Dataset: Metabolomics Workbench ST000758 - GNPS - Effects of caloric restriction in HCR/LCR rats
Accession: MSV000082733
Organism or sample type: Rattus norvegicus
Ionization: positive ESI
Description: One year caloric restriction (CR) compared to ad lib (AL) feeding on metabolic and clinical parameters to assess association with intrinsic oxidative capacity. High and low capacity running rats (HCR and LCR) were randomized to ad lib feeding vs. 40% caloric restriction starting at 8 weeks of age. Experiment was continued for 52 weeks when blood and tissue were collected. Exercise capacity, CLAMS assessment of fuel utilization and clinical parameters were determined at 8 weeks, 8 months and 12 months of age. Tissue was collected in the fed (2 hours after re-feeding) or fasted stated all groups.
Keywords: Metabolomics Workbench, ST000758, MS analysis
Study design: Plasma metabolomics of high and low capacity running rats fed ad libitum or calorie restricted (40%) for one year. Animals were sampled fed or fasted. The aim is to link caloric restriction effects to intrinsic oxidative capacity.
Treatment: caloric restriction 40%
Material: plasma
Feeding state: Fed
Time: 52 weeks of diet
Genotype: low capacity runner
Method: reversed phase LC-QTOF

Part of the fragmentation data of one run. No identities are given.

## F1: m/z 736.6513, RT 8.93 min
- abundant [50-100%]: 383.366
- less abundant [10-50%]: 369.351 / 701.583
- low abundance [0-10%]: 88.113 / 147.117 / 161.132 / 243.211 / 301.215 / 319.227 / 337.238 / 719.587

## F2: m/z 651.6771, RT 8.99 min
- abundant [50-100%]: 633.635
- less abundant [10-50%]: 264.269 / 265.271 / 615.624
- low abundance [0-10%]: 252.268 / 282.279 / 283.282 / 603.626

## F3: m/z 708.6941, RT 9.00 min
- abundant [50-100%]: 708.693
- less abundant [10-50%]: 59.064 / 368.339 / 369.346
- low abundance [0-10%]: 88.112 / 147.116 / 235.233 / 264.264 / 302.222 / 367.335 / 370.354 / 371.357 / 372.361 / 373.367 / 383.362 / 386.345 / 387.351 / 398.391 / 409.323 / 411.347 / 411.363 / 435.348 / 437.375 / 563.509 / 577.519 / 603.531 / 603.558 / 632.633 / 648.549 / 672.578 / 673.563 / 673.599 / 690.609 / 691.607 / 691.654 / 691.712

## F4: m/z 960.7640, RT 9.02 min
- abundant [50-100%]: 960.753
- less abundant [10-50%]: 599.498 / 925.725
- low abundance [0-10%]: 283.206 / 285.221 / 309.220 / 337.271 / 339.287 / 613.477 / 615.493 / 621.485 / 623.501 / 625.515 / 639.493 / 643.470 / 643.511 / 645.488 / 663.496 / 873.712 / 907.758 / 942.753 / 943.731

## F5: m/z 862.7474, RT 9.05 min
- abundant [50-100%]: 827.707 / 862.741
- less abundant [10-50%]: 549.483 / 571.468 / 573.483
- low abundance [0-10%]: 261.220 / 545.454 / 575.500 / 588.462 / 589.474 / 599.500 / 809.694 / 845.709

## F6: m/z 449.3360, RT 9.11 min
- abundant [50-100%]: 59.063 / 449.338
- low abundance [0-10%]: 102.126

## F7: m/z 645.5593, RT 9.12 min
- abundant [50-100%]: 369.350 / 645.555
- less abundant [10-50%]: 367.334
- low abundance [0-10%]: 135.116 / 147.115 / 161.131 / 243.209 / 259.238 / 277.215 / 287.273

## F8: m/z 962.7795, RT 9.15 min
- abundant [50-100%]: 927.739 / 962.767
- less abundant [10-50%]: 601.516 / 625.517
- low abundance [0-10%]: 285.221 / 309.221 / 337.274 / 339.289 / 599.499 / 616.498 / 617.502 / 621.483 / 623.502 / 627.533 / 645.484 / 647.501 / 803.663 / 895.720 / 909.725 / 944.763 / 945.736

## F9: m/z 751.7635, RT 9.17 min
- abundant [50-100%]: 88.113 / 751.765
- less abundant [10-50%]: 365.151 / 369.351 / 370.355 / 383.162 / 397.377 / 398.386 / 646.657
- low abundance [0-10%]: 59.063 / 89.116 / 147.114 / 163.082 / 215.185 / 257.220 / 258.226 / 264.269 / 264.281 / 282.275 / 302.222 / 319.225 / 333.207 / 370.377 / 383.306 / 383.357 / 397.408 / 399.393 / 646.624 / 664.667 / 698.594 / 698.673 / 710.388 / 716.627 / 733.503 / 734.532 / 734.606

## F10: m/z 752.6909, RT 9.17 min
- abundant [50-100%]: 752.687
- less abundant [10-50%]: 88.113
- low abundance [0-10%]: 365.153 / 366.152 / 369.349 / 370.352 / 383.161 / 397.382 / 399.390 / 647.648 / 665.651

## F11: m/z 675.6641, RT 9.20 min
- abundant [50-100%]: 640.627
- less abundant [10-50%]: 360.352 / 675.664
- low abundance [0-10%]: 658.636

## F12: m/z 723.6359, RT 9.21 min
- abundant [50-100%]: 723.629
- less abundant [10-50%]: 369.349 / 370.355
- low abundance [0-10%]: 59.062 / 133.104 / 147.114 / 161.131 / 175.151 / 189.161 / 201.161 / 205.195 / 215.179 / 219.214 / 233.221 / 243.210 / 257.226 / 259.236 / 273.256 / 287.274 / 319.219 / 335.220 / 367.331 / 368.334 / 371.347 / 372.373 / 423.344 / 424.346 / 449.365 / 450.361 / 577.524 / 578.519 / 582.552 / 688.553 / 688.738 / 706.568 / 721.327

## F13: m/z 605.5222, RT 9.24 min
- abundant [50-100%]: 605.529
- less abundant [10-50%]: 369.348 / 569.428
- low abundance [0-10%]: 81.071 / 135.112 / 147.118 / 159.087 / 175.146 / 177.162 / 201.164 / 213.157 / 217.121 / 221.146 / 237.184 / 253.196 / 275.196 / 279.243 / 281.154 / 289.219 / 293.196 / 293.216 / 301.220 / 303.232 / 313.283 / 317.247 / 329.245 / 341.239 / 367.345 / 369.267 / 377.327 / 453.302 / 461.345 / 477.360 / 569.447 / 587.439 / 603.526

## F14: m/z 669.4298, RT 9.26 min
- abundant [50-100%]: 369.352
- less abundant [10-50%]: 147.118 / 203.181 / 301.229 / 365.323
- low abundance [0-10%]: 109.107 / 133.107 / 135.118 / 161.134 / 165.163 / 175.152 / 187.147 / 193.185 / 215.184 / 217.199 / 233.216 / 243.211 / 247.252 / 257.224 / 259.237 / 301.174 / 365.340 / 370.353 / 371.380 / 531.381 / 651.644

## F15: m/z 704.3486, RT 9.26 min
- abundant [50-100%]: 369.351
- less abundant [10-50%]: 319.226 / 370.356 / 383.330 / 687.571
- low abundance [0-10%]: 135.114 / 147.120 / 161.130 / 175.148 / 184.079 / 215.178 / 217.192 / 243.211 / 247.245 / 301.217 / 365.318 / 371.361 / 686.553

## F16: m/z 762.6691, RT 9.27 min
- abundant [50-100%]: 762.666
- less abundant [10-50%]: 184.073 / 680.619
- low abundance [0-10%]: 59.062 / 74.098 / 88.113 / 102.129 / 185.075 / 306.210 / 369.357 / 370.353 / 397.402 / 465.379 / 573.480 / 577.512 / 702.580 / 702.609 / 745.626 / 745.752 / 760.287

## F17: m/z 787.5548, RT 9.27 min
- abundant [50-100%]: 184.073 / 359.188
- less abundant [10-50%]: 341.179 / 369.353 / 377.206 / 602.533
- low abundance [0-10%]: 185.078 / 488.382 / 489.383 / 490.389 / 770.627

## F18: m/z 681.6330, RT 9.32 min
- abundant [50-100%]: 383.330 / 384.334
- less abundant [10-50%]: 369.351 / 370.354 / 664.455 / 664.573
- low abundance [0-10%]: 295.226 / 366.323 / 608.395 / 646.563 / 663.671 / 679.438

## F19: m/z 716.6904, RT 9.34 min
- abundant [50-100%]: 716.688
- less abundant [10-50%]: 59.063 / 369.356 / 699.568
- low abundance [0-10%]: 135.116 / 149.134 / 159.115 / 161.131 / 175.146 / 184.077 / 215.177 / 221.224 / 257.229 / 271.239 / 273.253 / 287.270 / 301.228 / 317.196 / 317.212 / 319.228 / 331.217 / 331.244 / 348.257 / 371.351 / 381.351 / 383.331 / 383.367 / 397.376 / 637.579 / 699.437 / 699.601 / 714.409

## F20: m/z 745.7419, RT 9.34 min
- abundant [50-100%]: 88.113 / 745.741
- less abundant [10-50%]: 59.063 / 383.365 / 384.369
- low abundance [0-10%]: 685.561 / 687.563 / 710.609

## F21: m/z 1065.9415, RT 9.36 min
- abundant [50-100%]: 391.282 / 640.626
- less abundant [10-50%]: 149.023 / 401.191 / 675.661
- low abundance [0-10%]: 167.036 / 261.147 / 279.158 / 310.311 / 360.353 / 369.353 / 370.351 / 408.310 / 658.629 / 658.642 / 687.569 / 1030.831 / 1030.903 / 1048.806 / 1048.845 / 1048.874

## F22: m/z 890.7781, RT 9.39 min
- abundant [50-100%]: 855.740 / 890.773
- less abundant [10-50%]: 573.485 / 577.516 / 599.501 / 873.742
- low abundance [0-10%]: 261.220 / 575.501 / 578.520 / 579.524 / 590.485 / 591.490 / 592.499 / 593.502 / 616.497 / 617.503 / 837.728 / 872.767

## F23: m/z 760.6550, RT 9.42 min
- abundant [50-100%]: 184.074
- less abundant [10-50%]: 74.098 / 185.076 / 369.349 / 398.389 / 700.565
- low abundance [0-10%]: 186.077 / 319.227 / 332.222 / 397.384 / 399.391 / 631.317 / 725.607

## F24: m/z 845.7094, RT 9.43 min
- abundant [50-100%]: 589.480
- less abundant [10-50%]: 277.216 / 357.174 / 551.503 / 758.569 / 785.536
- low abundance [0-10%]: 184.074 / 369.352 / 375.182 / 687.560 / 721.599 / 785.573 / 828.653 / 843.003

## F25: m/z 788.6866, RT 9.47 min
- abundant [50-100%]: 788.686
- less abundant [10-50%]: 102.129
- low abundance [0-10%]: 184.073 / 369.356 / 489.393 / 491.406 / 493.422 / 515.410 / 521.467 / 543.437 / 573.498 / 575.502 / 599.499 / 601.514 / 603.533 / 753.651 / 770.664 / 771.652 / 786.138 / 786.192

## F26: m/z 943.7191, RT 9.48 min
- abundant [50-100%]: 908.770 / 943.733
- low abundance [0-10%]: 577.517 / 578.522 / 598.492 / 603.522 / 604.535 / 605.535 / 606.542 / 624.503 / 625.505 / 626.519 / 628.536 / 630.545 / 652.535 / 890.747 / 907.770 / 919.732

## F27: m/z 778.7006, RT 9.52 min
- abundant [50-100%]: 743.619
- less abundant [10-50%]: 88.113 / 116.144 / 221.047 / 473.329 / 491.339 / 761.630
- low abundance [0-10%]: 209.014 / 237.041 / 253.039 / 369.348 / 371.312 / 479.311 / 489.317 / 507.327 / 713.575 / 718.587 / 725.611 / 731.578 / 760.651

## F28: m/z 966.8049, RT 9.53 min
- abundant [50-100%]: 931.770 / 966.802
- less abundant [10-50%]: 603.534 / 629.550
- low abundance [0-10%]: 339.291 / 575.495 / 577.516 / 604.536 / 605.548 / 627.526 / 631.568 / 647.499 / 649.517 / 651.534 / 675.531 / 949.773

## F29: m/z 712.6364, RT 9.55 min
- abundant [50-100%]: 369.351 / 712.633
- less abundant [10-50%]: 396.370 / 397.378 / 398.386 / 399.389 / 439.377 / 467.405 / 495.442 / 551.502 / 677.616
- low abundance [0-10%]: 147.117 / 161.133 / 175.146 / 179.179 / 233.225 / 243.207 / 342.217 / 343.221 / 344.228 / 367.337 / 370.353 / 395.364 / 411.349 / 523.469 / 563.484 / 579.511 / 579.534 / 595.496 / 663.552 / 663.579 / 671.606 / 694.626 / 695.591 / 710.332

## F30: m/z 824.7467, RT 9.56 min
- abundant [50-100%]: 520.507
- less abundant [10-50%]: 264.268 / 764.555
- low abundance [0-10%]: 184.075 / 282.273 / 369.345 / 467.373 / 502.502 / 523.435 / 537.480 / 551.479 / 635.583 / 739.605 / 782.561 / 806.570 / 807.692

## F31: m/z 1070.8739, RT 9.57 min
- abundant [50-100%]: 369.351 / 663.567 / 1070.862
- less abundant [10-50%]: 295.226 / 680.592
- low abundance [0-10%]: 277.216 / 663.450

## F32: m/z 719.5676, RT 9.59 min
- abundant [50-100%]: 383.366 / 384.369 / 702.586 / 719.578
- less abundant [10-50%]: 319.226 / 320.230 / 369.349 / 370.355 / 661.553
- low abundance [0-10%]: 135.116 / 147.116 / 161.132 / 184.076 / 203.181 / 229.199 / 247.257 / 301.220 / 327.302 / 333.207 / 334.212 / 371.359 / 382.356 / 398.387 / 702.533

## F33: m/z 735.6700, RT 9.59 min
- abundant [50-100%]: 397.381 / 398.384
- less abundant [10-50%]: 396.370 / 700.606
- low abundance [0-10%]: 59.063 / 147.115 / 161.129 / 184.071 / 203.176 / 244.217 / 257.222 / 304.234 / 369.348 / 370.354 / 395.365 / 623.501 / 717.648

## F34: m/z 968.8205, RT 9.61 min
- abundant [50-100%]: 933.784 / 968.814
- less abundant [10-50%]: 603.531 / 651.531
- low abundance [0-10%]: 313.250 / 605.547 / 606.550 / 607.556 / 629.551 / 631.563 / 649.517 / 677.545 / 951.790

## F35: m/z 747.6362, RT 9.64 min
- abundant [50-100%]: 747.632
- less abundant [10-50%]: 709.551
- low abundance [0-10%]: 59.064 / 184.072 / 341.208 / 687.564 / 687.642 / 688.575 / 711.553 / 745.216 / 745.260

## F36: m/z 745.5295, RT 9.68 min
- abundant [50-100%]: 709.553 / 745.529
- less abundant [10-50%]: 341.210
- low abundance [0-10%]: 59.064 / 369.356 / 370.373 / 377.271 / 687.559

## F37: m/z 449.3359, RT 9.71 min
- abundant [50-100%]: 59.063 / 449.333
- low abundance [0-10%]: 59.091

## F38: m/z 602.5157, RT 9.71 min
- abundant [50-100%]: 88.113
- less abundant [10-50%]: 195.124 / 370.348 / 483.369
- low abundance [0-10%]: 83.088 / 162.139 / 369.356

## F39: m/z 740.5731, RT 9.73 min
- abundant [50-100%]: 369.351 / 740.570
- less abundant [10-50%]: 694.556
- low abundance [0-10%]: 102.130 / 147.118 / 161.134 / 467.400 / 481.423 / 495.443 / 523.472 / 663.558 / 705.616 / 723.538

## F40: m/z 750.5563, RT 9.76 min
- abundant [50-100%]: 88.113 / 750.553
- less abundant [10-50%]: 59.063 / 369.354 / 370.353 / 371.360 / 453.428 / 673.587 / 677.541 / 715.662 / 733.603
- low abundance [0-10%]: 175.148 / 295.135 / 313.154 / 367.336 / 368.334 / 397.389 / 621.497 / 673.558 / 690.576 / 732.715 / 733.656
